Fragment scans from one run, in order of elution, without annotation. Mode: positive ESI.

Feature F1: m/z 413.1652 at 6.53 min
• 118.084 10
• 130.050 7
• 136.062 46
• 162.042 52
• 163.057 9
• 167.087 10
• 172.099 7
• 187.067 8
• 188.109 18
• 197.081 8
• 233.091 8
• 234.114 7
• 281.099 100
• 282.099 9
• 311.102 8
• 329.152 9
• 365.921 7
• 377.227 7
• 378.174 8
• 395.183 11
• 396.177 9
• 406.661 7

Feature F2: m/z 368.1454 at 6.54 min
• 84.040 35
• 106.066 100
• 114.033 38
• 114.039 41
• 120.086 35
• 130.047 26
• 149.069 24
• 175.084 35
• 187.102 24
• 221.168 30
• 230.080 24
• 232.154 28
• 266.868 31
• 279.112 51
• 280.026 26
• 299.051 24
• 304.166 23
• 307.113 51
• 311.944 25
• 318.197 27
• 324.134 68
• 346.845 27

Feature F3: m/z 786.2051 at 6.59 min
• 103.055 10
• 136.063 52
• 232.107 18
• 250.091 22
• 252.089 12
• 260.013 12
• 273.157 12
• 311.079 15
• 337.953 12
• 348.070 100
• 348.109 12
• 349.074 19
• 359.134 28
• 430.172 10
• 439.095 99
• 439.116 33
• 440.104 43
• 466.008 11
• 646.057 10
• 650.914 12
• 772.555 14
• 783.550 12

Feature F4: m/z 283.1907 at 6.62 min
• 89.060 100
• 109.080 16
• 116.963 18
• 126.074 16
• 130.106 16
• 133.086 18
• 134.078 16
• 136.077 24
• 153.031 17
• 159.064 17
• 185.091 18
• 186.077 18
• 193.098 18
• 194.135 18
• 201.049 19
• 217.107 16
• 237.130 16
• 241.068 17
• 243.105 17
• 252.924 17
• 264.085 24
• 280.936 18

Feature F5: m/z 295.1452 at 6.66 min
• 84.045 11
• 91.055 2
• 93.069 3
• 103.055 25
• 120.080 100
• 121.084 10
• 121.101 3
• 121.106 3
• 130.053 6
• 130.070 2
• 131.050 5
• 156.063 2
• 166.086 63
• 166.107 4
• 167.088 5
• 186.091 14
• 187.095 2
• 232.097 15
• 233.100 5
• 278.100 17

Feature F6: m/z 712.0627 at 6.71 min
• 157.098 29
• 173.130 100
• 183.115 42
• 200.138 19
• 201.123 80
• 202.126 19
• 226.115 16
• 228.140 18
• 323.168 12
• 330.143 13
• 340.151 21
• 340.156 30
• 357.206 47
• 358.177 17
• 372.185 12
• 381.087 13
• 385.186 12
• 412.175 12
• 428.252 13
• 489.238 18
• 523.205 17
• 534.458 13

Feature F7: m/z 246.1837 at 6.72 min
• 85.027 100
• 86.095 33
• 90.905 5
• 90.949 6
• 97.029 5
• 142.989 5
• 144.103 15
• 146.072 6
• 147.085 6
• 158.978 5
• 173.110 5
• 174.090 6
• 183.087 6
• 187.096 77
• 194.996 5
• 195.074 9
• 196.086 6
• 199.053 12
• 199.083 5
• 202.108 6
• 228.957 6
• 229.180 5

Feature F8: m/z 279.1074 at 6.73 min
• 118.945 50
• 135.944 61
• 136.952 86
• 147.092 20
• 148.992 24
• 148.999 22
• 149.022 100
• 149.033 36
• 158.972 34
• 167.035 42
• 176.984 66
• 177.008 21
• 178.993 35
• 181.013 20
• 195.993 24
• 196.004 21
• 201.041 43
• 201.057 36
• 205.017 25
• 218.020 22
• 219.054 42
• 221.096 21

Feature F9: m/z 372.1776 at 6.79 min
• 107.048 16
• 121.078 21
• 122.057 11
• 167.072 31
• 174.056 11
• 180.073 25
• 180.080 27
• 192.071 14
• 196.076 13
• 209.083 12
• 210.090 27
• 223.102 13
• 232.099 15
• 233.108 22
• 250.090 12
• 250.122 16
• 251.123 19
• 254.084 13
• 261.999 12
• 316.040 11
• 354.143 100
• 370.191 21

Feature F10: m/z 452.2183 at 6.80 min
• 121.077 13
• 169.077 9
• 171.091 28
• 191.074 11
• 205.089 23
• 206.094 42
• 207.100 15
• 217.091 13
• 218.096 24
• 219.088 9
• 220.097 14
• 231.092 13
• 232.096 78
• 232.109 31
• 232.119 19
• 233.106 100
• 234.114 19
• 250.117 33
• 250.133 11
• 250.141 9
• 379.174 33
• 379.199 13

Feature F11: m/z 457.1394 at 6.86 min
• 84.042 10
• 98.987 10
• 117.058 8
• 172.087 23
• 173.068 14
• 174.119 8
• 184.074 10
• 214.099 12
• 216.082 8
• 232.095 7
• 243.089 36
• 244.092 16
• 326.081 9
• 359.138 35
• 360.137 10
• 364.676 8
• 377.145 9
• 394.891 7
• 414.105 18
• 438.223 10
• 439.101 100
• 440.108 30

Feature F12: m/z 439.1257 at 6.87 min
• 98.984 63
• 121.076 80
• 148.996 40
• 152.044 39
• 171.088 80
• 172.086 82
• 188.080 62
• 216.073 100
• 224.116 72
• 226.142 69
• 229.036 56
• 230.088 64
• 276.172 59
• 289.128 41
• 311.131 40
• 337.174 59
• 356.039 44
• 359.141 61
• 396.096 83
• 396.247 82
• 415.176 43
• 439.131 60

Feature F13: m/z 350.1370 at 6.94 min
• 79.052 6
• 91.054 12
• 106.065 100
• 107.068 6
• 114.001 9
• 114.037 9
• 118.065 17
• 121.010 5
• 137.070 4
• 146.057 6
• 160.041 40
• 162.035 6
• 164.052 19
• 165.063 3
• 174.055 37
• 192.047 50
• 192.081 4
• 193.049 4
• 211.069 8
• 259.092 6
• 305.096 7
• 333.085 4

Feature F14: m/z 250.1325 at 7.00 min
• 86.095 29
• 89.044 20
• 91.057 21
• 94.063 23
• 104.053 25
• 116.960 18
• 117.094 18
• 118.044 20
• 121.076 100
• 123.052 20
• 125.001 43
• 130.052 22
• 159.084 21
• 176.024 24
• 179.043 20
• 183.066 20
• 184.966 18
• 187.086 41
• 193.984 18
• 212.948 23
• 219.113 19
• 232.112 56

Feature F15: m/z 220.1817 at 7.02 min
• 106.995 22
• 111.087 22
• 118.024 20
• 118.039 20
• 123.021 24
• 130.977 25
• 135.089 18
• 158.981 29
• 159.975 19
• 161.091 93
• 161.110 20
• 161.911 24
• 162.071 22
• 162.102 63
• 162.966 43
• 163.018 19
• 163.063 19
• 176.079 23
• 176.982 100
• 178.119 44
• 180.042 19
• 194.992 22

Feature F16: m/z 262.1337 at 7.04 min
• 103.051 54
• 104.059 37
• 115.075 29
• 118.939 46
• 120.080 32
• 130.062 31
• 135.112 30
• 136.953 78
• 143.067 42
• 143.076 45
• 148.990 51
• 159.970 100
• 173.105 44
• 176.987 60
• 178.973 33
• 179.001 52
• 188.064 49
• 201.105 31
• 202.087 48
• 205.017 30
• 205.080 36
• 216.117 65

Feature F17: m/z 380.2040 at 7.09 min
• 120.073 27
• 131.048 28
• 131.060 25
• 160.053 16
• 185.116 17
• 188.100 26
• 188.110 20
• 197.093 18
• 203.086 17
• 206.103 17
• 209.095 24
• 210.089 15
• 234.112 20
• 250.088 23
• 251.139 100
• 274.081 22
• 322.029 18
• 358.148 16
• 361.183 26
• 363.108 20
• 363.121 18
• 367.115 16

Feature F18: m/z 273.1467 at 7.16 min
• 80.942 14
• 91.054 100
• 116.056 18
• 130.073 14
• 134.015 15
• 144.076 23
• 157.109 15
• 165.068 27
• 166.081 20
• 167.089 27
• 172.112 18
• 176.985 34
• 178.061 16
• 178.073 29
• 179.079 23
• 183.964 16
• 194.118 15
• 203.084 15
• 206.116 18
• 213.088 87
• 214.151 15
• 226.120 34

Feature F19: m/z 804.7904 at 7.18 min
• 84.080 20
• 110.071 45
• 129.102 50
• 183.078 53
• 186.083 20
• 187.070 21
• 188.102 19
• 215.141 25
• 229.092 37
• 300.128 25
• 313.116 19
• 313.187 100
• 314.194 20
• 315.120 21
• 362.202 62
• 384.145 21
• 412.145 21
• 511.272 20
• 523.256 24
• 562.320 21
• 699.370 27
• 804.802 29

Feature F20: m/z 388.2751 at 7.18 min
• 89.060 46
• 115.031 10
• 133.084 100
• 136.075 8
• 149.022 34
• 172.102 9
• 177.111 72
• 178.116 14
• 180.077 13
• 185.095 9
• 191.082 41
• 221.134 37
• 239.052 8
• 263.155 8
• 283.173 21
• 284.095 12
• 284.134 9
• 298.036 8
• 327.199 24
• 328.112 8
• 371.224 89
• 372.229 27

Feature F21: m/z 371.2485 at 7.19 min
• 87.046 24
• 89.064 23
• 105.069 26
• 116.046 24
• 129.100 34
• 130.073 26
• 133.085 29
• 147.055 46
• 156.040 24
• 168.082 100
• 180.076 82
• 195.089 35
• 208.073 92
• 209.070 32
• 221.141 28
• 225.098 35
• 226.087 30
• 254.150 24
• 258.136 32
• 308.141 57
• 339.249 29
• 363.064 24

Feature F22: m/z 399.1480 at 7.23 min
• 107.049 59
• 129.067 60
• 130.047 100
• 163.094 55
• 177.105 57
• 183.145 53
• 184.071 100
• 185.070 59
• 191.089 74
• 218.105 57
• 232.105 76
• 248.932 55
• 253.157 59
• 269.036 59
• 276.173 59
• 280.008 62
• 285.211 55
• 303.971 57
• 304.885 59
• 312.147 67
• 325.858 55
• 335.997 60

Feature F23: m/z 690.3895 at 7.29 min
• 129.103 35
• 143.114 31
• 159.090 24
• 173.091 46
• 201.088 100
• 216.093 34
• 226.120 46
• 258.109 39
• 289.111 36
• 302.117 24
• 320.145 38
• 332.108 25
• 340.146 31
• 341.140 37
• 388.024 27
• 402.192 31
• 414.204 24
• 465.281 26
• 494.105 41
• 496.702 26
• 548.170 25
• 605.015 27

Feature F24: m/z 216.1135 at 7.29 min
• 83.048 26
• 86.059 25
• 87.046 50
• 88.976 24
• 90.030 21
• 100.072 23
• 114.983 27
• 117.059 22
• 117.074 26
• 118.978 37
• 123.091 22
• 129.071 22
• 132.994 45
• 142.081 23
• 148.991 35
• 158.969 45
• 170.097 43
• 176.986 100
• 191.116 28
• 194.990 27
• 198.149 64
• 207.058 30

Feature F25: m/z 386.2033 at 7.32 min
• 94.065 6
• 130.051 6
• 134.073 6
• 135.079 10
• 136.089 4
• 147.078 6
• 167.076 3
• 183.094 7
• 193.074 3
• 210.102 15
• 213.103 6
• 222.100 6
• 240.112 100
• 240.133 12
• 240.141 11
• 241.117 24
• 245.101 5
• 256.130 6
• 257.135 4
• 265.126 4
• 356.173 4
• 368.167 8

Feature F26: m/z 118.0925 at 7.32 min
• 70.079 7
• 103.050 32
• 112.970 34
• 112.978 34
• 113.965 100
• 113.983 32

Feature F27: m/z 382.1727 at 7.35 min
• 84.044 37
• 94.064 30
• 107.065 23
• 120.081 33
• 121.077 41
• 133.061 25
• 134.062 29
• 181.071 25
• 183.095 37
• 192.095 23
• 205.087 23
• 207.090 31
• 211.133 23
• 239.100 48
• 241.123 24
• 248.101 29
• 248.110 29
• 257.087 100
• 265.069 37
• 279.099 24
• 299.072 26
• 382.174 43

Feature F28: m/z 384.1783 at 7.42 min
• 93.061 14
• 132.078 12
• 153.072 22
• 165.072 24
• 169.088 13
• 180.084 16
• 191.067 11
• 192.083 11
• 193.061 11
• 209.087 13
• 210.089 26
• 211.120 11
• 232.112 11
• 238.085 100
• 239.093 15
• 239.122 14
• 240.085 9
• 247.170 9
• 255.117 12
• 321.202 11
• 323.170 8
• 368.172 13

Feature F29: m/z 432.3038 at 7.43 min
• 89.058 47
• 130.083 24
• 133.086 63
• 136.058 39
• 145.063 22
• 176.114 21
• 177.113 44
• 177.133 31
• 184.068 23
• 190.884 23
• 208.084 21
• 212.101 27
• 219.096 27
• 221.134 30
• 242.100 29
• 245.119 21
• 247.086 26
• 250.116 22
• 327.202 28
• 335.125 21
• 415.254 100
• 430.169 30

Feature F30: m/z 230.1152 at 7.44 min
• 84.959 18
• 98.057 21
• 103.053 19
• 108.051 19
• 115.054 67
• 117.058 17
• 128.061 22
• 141.069 45
• 143.068 20
• 143.115 21
• 154.082 19
• 159.967 19
• 168.077 19
• 173.106 21
• 174.978 17
• 175.984 18
• 183.089 100
• 183.105 17
• 201.095 23
• 202.092 17
• 228.090 36
• 228.286 19

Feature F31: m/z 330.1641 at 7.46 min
• 84.041 17
• 87.044 15
• 94.027 18
• 109.060 15
• 117.081 19
• 121.037 21
• 126.054 34
• 135.057 62
• 149.070 45
• 186.935 21
• 195.039 21
• 195.049 18
• 195.165 15
• 208.087 26
• 226.095 100
• 232.104 25
• 236.296 15
• 244.110 31
• 287.205 15
• 288.944 21
• 311.203 49
• 313.036 38

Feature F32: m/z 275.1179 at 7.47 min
• 91.052 23
• 128.061 32
• 129.073 39
• 130.064 52
• 142.082 16
• 146.094 31
• 154.058 18
• 156.080 32
• 157.049 16
• 158.975 26
• 159.091 16
• 172.020 18
• 176.983 100
• 177.981 26
• 184.069 53
• 185.062 24
• 199.072 16
• 202.010 15
• 202.091 48
• 203.000 22
• 221.161 15
• 236.045 26

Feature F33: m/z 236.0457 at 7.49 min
• 91.054 35
• 97.007 26
• 97.062 23
• 110.060 24
• 121.958 25
• 131.045 27
• 137.021 23
• 143.009 21
• 147.026 27
• 164.905 21
• 176.983 100
• 176.993 26
• 177.043 56
• 177.056 38
• 177.070 26
• 177.086 23
• 179.068 26
• 179.096 23
• 181.951 29
• 183.062 31
• 188.073 21
• 231.956 23

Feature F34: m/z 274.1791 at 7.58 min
• 96.097 22
• 114.058 34
• 132.962 15
• 143.055 24
• 147.117 15
• 148.989 20
• 155.093 14
• 158.978 29
• 159.070 16
• 165.062 22
• 165.071 34
• 166.070 26
• 168.064 15
• 171.090 14
• 176.983 100
• 178.080 53
• 193.101 18
• 203.004 32
• 219.080 29
• 233.116 18
• 251.101 15
• 272.052 19

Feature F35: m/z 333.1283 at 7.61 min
• 155.065 12
• 167.069 16
• 168.080 77
• 170.096 62
• 180.080 13
• 186.090 20
• 187.093 11
• 196.078 44
• 197.073 15
• 200.069 17
• 214.083 22
• 216.101 13
• 217.084 12
• 217.095 68
• 217.115 16
• 218.097 12
• 223.092 11
• 242.081 15
• 260.091 100
• 260.105 27
• 261.104 25
• 316.079 14

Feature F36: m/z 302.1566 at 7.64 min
• 104.053 30
• 108.067 29
• 118.047 31
• 121.077 44
• 135.053 44
• 140.072 31
• 149.131 29
• 154.054 29
• 155.083 49
• 159.117 28
• 159.991 34
• 182.092 33
• 186.941 29
• 194.086 33
• 198.134 29
• 203.079 34
• 217.123 32
• 248.182 36
• 257.181 69
• 267.106 41
• 267.148 32
• 302.161 100

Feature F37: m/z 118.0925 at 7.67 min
• 96.045 100
• 109.988 40
• 113.965 46

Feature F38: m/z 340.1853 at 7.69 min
• 91.053 48
• 103.055 30
• 121.077 100
• 148.110 30
• 175.106 28
• 185.981 34
• 187.085 57
• 229.978 40
• 232.104 46
• 233.092 38
• 243.117 28
• 245.139 36
• 250.110 28
• 259.084 48
• 273.043 30
• 294.268 28
• 297.114 30
• 299.963 28
• 311.120 32
• 323.150 30
• 328.933 32
• 338.165 40

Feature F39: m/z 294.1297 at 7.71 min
• 84.041 18
• 85.028 30
• 103.048 20
• 103.067 29
• 111.044 16
• 118.070 17
• 120.082 60
• 120.093 16
• 132.959 16
• 140.037 19
• 166.084 100
• 167.075 16
• 189.986 17
• 195.077 16
• 204.075 17
• 205.017 16
• 214.122 17
• 218.083 19
• 231.113 86
• 239.022 17
• 280.882 17
• 282.928 39

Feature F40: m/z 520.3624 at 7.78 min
• 89.060 33
• 107.081 8
• 115.082 9
• 133.086 29
• 170.096 8
• 177.111 29
• 187.087 9
• 221.139 23
• 234.119 8
• 238.097 8
• 265.162 9
• 272.995 9
• 325.900 8
• 403.356 8
• 422.249 8
• 427.152 9
• 442.708 8
• 456.749 8
• 474.263 8
• 503.306 100
• 504.308 42
• 505.310 11

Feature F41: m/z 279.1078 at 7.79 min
• 118.944 12
• 120.078 54
• 121.038 11
• 124.041 9
• 128.939 10
• 148.992 12
• 149.024 100
• 150.026 13
• 153.964 12
• 154.065 13
• 154.979 9
• 166.090 30
• 171.040 13
• 176.985 52
• 178.994 15
• 199.094 9
• 199.993 14
• 201.044 30
• 207.065 10
• 219.036 13
• 219.058 31
• 221.970 9

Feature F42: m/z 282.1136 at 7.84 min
• 91.053 6
• 103.053 27
• 104.058 5
• 107.047 5
• 120.080 100
• 121.085 11
• 130.062 8
• 154.063 5
• 155.047 5
• 157.066 7
• 172.075 14
• 190.090 15
• 200.071 34
• 200.093 7
• 201.051 4
• 218.081 69
• 218.103 8
• 219.085 8
• 219.096 5
• 236.089 19
• 246.079 8
• 280.089 6

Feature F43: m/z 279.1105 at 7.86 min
• 120.081 91
• 121.028 27
• 128.048 20
• 131.086 20
• 136.953 30
• 149.023 100
• 149.035 19
• 151.087 52
• 154.959 24
• 167.032 23
• 176.983 70
• 176.996 25
• 177.007 27
• 177.985 30
• 194.995 23
• 195.008 21
• 200.076 23
• 201.045 22
• 218.084 20
• 219.058 66
• 220.059 24
• 279.107 42

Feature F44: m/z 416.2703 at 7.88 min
• 84.044 26
• 91.059 28
• 117.056 26
• 130.047 44
• 133.085 33
• 145.069 27
• 150.013 29
• 184.062 49
• 185.101 40
• 193.094 30
• 243.917 27
• 244.982 26
• 248.015 28
• 260.021 28
• 265.105 39
• 353.177 27
• 358.658 33
• 370.172 41
• 371.234 50
• 380.409 27
• 399.219 100
• 399.289 28

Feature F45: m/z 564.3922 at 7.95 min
• 133.085 26
• 155.097 10
• 177.117 21
• 212.135 11
• 219.122 16
• 232.067 10
• 235.118 16
• 241.094 10
• 272.073 11
• 297.117 11
• 305.003 13
• 309.194 11
• 327.197 10
• 388.266 12
• 399.020 10
• 431.141 10
• 503.340 12
• 513.723 15
• 545.142 12
• 547.331 100
• 548.313 15
• 548.328 20

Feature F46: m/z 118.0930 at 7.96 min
• 71.879 23
• 71.940 48
• 88.967 58
• 91.054 94
• 95.928 35
• 98.991 84
• 105.038 42
• 108.100 23
• 115.054 100

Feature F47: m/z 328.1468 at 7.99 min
• 83.062 11
• 94.060 12
• 96.046 21
• 108.046 13
• 110.083 11
• 123.057 12
• 134.063 12
• 135.057 48
• 149.070 100
• 170.004 12
• 180.063 35
• 192.095 12
• 203.138 11
• 221.102 12
• 233.127 11
• 242.090 92
• 242.122 21
• 243.098 31
• 275.114 12
• 288.914 13
• 326.177 17
• 328.150 35

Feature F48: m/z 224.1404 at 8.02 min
• 91.053 59
• 92.062 5
• 93.071 27
• 93.090 5
• 94.063 5
• 104.058 8
• 105.046 9
• 119.049 15
• 120.050 9
• 121.067 52
• 122.066 9
• 130.067 7
• 135.050 6
• 149.024 9
• 151.982 5
• 163.044 13
• 163.076 6
• 165.054 100
• 165.076 12
• 166.056 16
• 166.071 5
• 185.954 5

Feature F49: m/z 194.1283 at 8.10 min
• 74.951 6
• 79.065 9
• 89.037 16
• 92.900 7
• 99.964 3
• 105.072 22
• 106.074 9
• 107.045 30
• 107.059 7
• 108.904 4
• 117.063 7
• 122.869 4
• 125.877 3
• 133.062 21
• 134.070 5
• 135.044 100
• 136.051 7
• 138.067 16
• 139.816 5
• 140.950 7
• 162.969 8
• 178.069 6

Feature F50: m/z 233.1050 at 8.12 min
• 90.946 42
• 101.064 53
• 103.055 42
• 116.050 49
• 116.967 49
• 121.040 51
• 130.965 54
• 146.059 42
• 149.985 46
• 150.931 54
• 150.974 49
• 153.092 54
• 155.061 100
• 161.974 46
• 164.051 49
• 166.998 51
• 173.093 78
• 175.020 64
• 179.049 56
• 179.105 44
• 202.099 47
• 211.957 44

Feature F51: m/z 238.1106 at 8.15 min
• 92.043 32
• 92.052 38
• 104.051 34
• 106.987 35
• 120.045 38
• 125.000 52
• 147.013 33
• 153.005 85
• 154.061 52
• 166.063 35
• 167.065 50
• 176.033 36
• 182.079 51
• 182.092 50
• 183.091 94
• 185.137 40
• 193.080 58
• 202.005 40
• 207.140 39
• 210.101 87
• 211.084 100
• 220.129 34

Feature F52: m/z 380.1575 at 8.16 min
• 92.047 26
• 121.053 12
• 130.050 14
• 134.069 16
• 135.080 32
• 166.066 17
• 167.071 35
• 167.089 12
• 168.078 24
• 182.082 13
• 196.075 13
• 196.085 16
• 210.099 13
• 211.082 17
• 223.086 56
• 236.084 18
• 238.082 17
• 238.098 100
• 239.103 13
• 248.107 12
• 254.118 15
• 255.074 100

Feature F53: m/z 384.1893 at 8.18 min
• 92.049 4
• 117.044 2
• 130.050 9
• 134.072 4
• 135.078 10
• 147.076 5
• 166.067 2
• 182.083 3
• 183.092 10
• 210.101 8
• 211.087 8
• 211.104 2
• 238.097 100
• 238.128 5
• 239.102 22
• 240.103 3

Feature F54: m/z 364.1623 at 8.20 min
• 115.051 12
• 120.045 36
• 121.052 28
• 167.073 57
• 168.081 22
• 177.064 9
• 190.085 10
• 193.083 9
• 196.072 13
• 216.055 10
• 223.083 21
• 225.097 8
• 238.099 34
• 238.121 13
• 239.101 12
• 244.096 8
• 249.072 45
• 255.073 100
• 256.079 12
• 261.101 8
• 294.681 8
• 334.657 9

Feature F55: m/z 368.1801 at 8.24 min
• 91.056 9
• 93.057 18
• 94.063 6
• 97.038 7
• 137.094 6
• 141.066 6
• 167.086 27
• 177.071 10
• 178.078 14
• 184.074 28
• 186.094 6
• 190.117 6
• 193.089 27
• 194.096 65
• 195.098 14
• 205.124 7
• 206.101 6
• 222.090 100
• 222.113 13
• 223.100 44
• 234.117 6
• 239.120 8

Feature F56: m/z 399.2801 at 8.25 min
• 92.049 12
• 98.060 10
• 104.103 12
• 120.045 15
• 124.999 21
• 137.071 38
• 143.026 16
• 179.950 13
• 183.099 16
• 184.073 100
• 190.958 11
• 191.011 17
• 196.094 12
• 201.090 25
• 217.900 11
• 236.081 15
• 255.076 13
• 264.096 38
• 266.108 24
• 279.928 10
• 298.199 11
• 380.137 16

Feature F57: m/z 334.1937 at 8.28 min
• 118.059 20
• 118.066 23
• 119.089 13
• 128.063 36
• 132.043 24
• 132.053 14
• 143.081 14
• 143.104 13
• 146.060 44
• 147.065 14
• 160.109 56
• 173.084 13
• 177.135 21
• 184.074 13
• 188.104 100
• 189.112 38
• 254.872 13
• 266.906 13
• 271.126 21
• 299.160 13
• 312.215 13
• 317.146 13

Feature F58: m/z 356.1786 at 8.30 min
• 91.054 100
• 92.055 9
• 118.065 7
• 132.048 7
• 135.059 11
• 136.064 10
• 182.095 37
• 183.105 15
• 189.069 6
• 199.123 9
• 203.079 18
• 210.090 59
• 227.118 46
• 228.114 11
• 247.097 8
• 279.946 7
• 283.905 7
• 293.123 11
• 297.082 6
• 338.144 33
• 339.135 9
• 350.140 7

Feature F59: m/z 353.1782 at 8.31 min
• 91.056 100
• 95.060 24
• 125.043 24
• 125.959 22
• 130.048 21
• 137.066 24
• 146.068 26
• 159.047 24
• 162.054 44
• 165.112 21
• 167.059 21
• 182.092 22
• 192.066 45
• 195.094 22
• 208.121 23
• 210.089 65
• 220.099 26
• 225.191 24
• 227.116 30
• 230.045 29
• 247.098 23
• 313.995 22

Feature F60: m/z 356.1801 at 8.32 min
• 83.049 12
• 84.047 22
• 91.054 90
• 92.059 11
• 104.048 26
• 118.059 12
• 120.045 21
• 130.095 11
• 136.063 23
• 147.072 12
• 155.093 12
• 161.098 11
• 182.096 64
• 195.094 13
• 210.090 100
• 214.873 13
• 221.031 12
• 227.114 62
• 229.122 12
• 232.107 12
• 328.114 12
• 341.096 11

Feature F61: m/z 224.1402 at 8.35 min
• 79.053 4
• 91.054 30
• 91.072 5
• 92.061 11
• 93.068 49
• 93.081 11
• 94.073 8
• 96.078 5
• 103.056 10
• 105.050 5
• 119.048 18
• 121.065 42
• 139.026 6
• 146.116 5
• 156.975 6
• 162.091 5
• 165.054 100
• 166.053 11
• 184.976 5
• 187.037 5
• 193.109 6
• 203.931 5

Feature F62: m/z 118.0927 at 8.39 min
• 90.902 62
• 91.057 70
• 94.063 78
• 96.006 97
• 96.036 100
• 105.050 89
• 113.963 54

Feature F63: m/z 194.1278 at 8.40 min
• 75.949 7
• 79.053 19
• 89.038 33
• 89.936 7
• 96.054 9
• 97.029 11
• 105.069 53
• 107.044 10
• 107.054 9
• 109.059 9
• 124.046 10
• 133.064 39
• 133.928 7
• 134.066 10
• 135.044 100
• 136.047 32
• 138.064 11
• 153.052 8
• 155.973 7
• 168.972 7
• 169.053 9
• 192.125 9
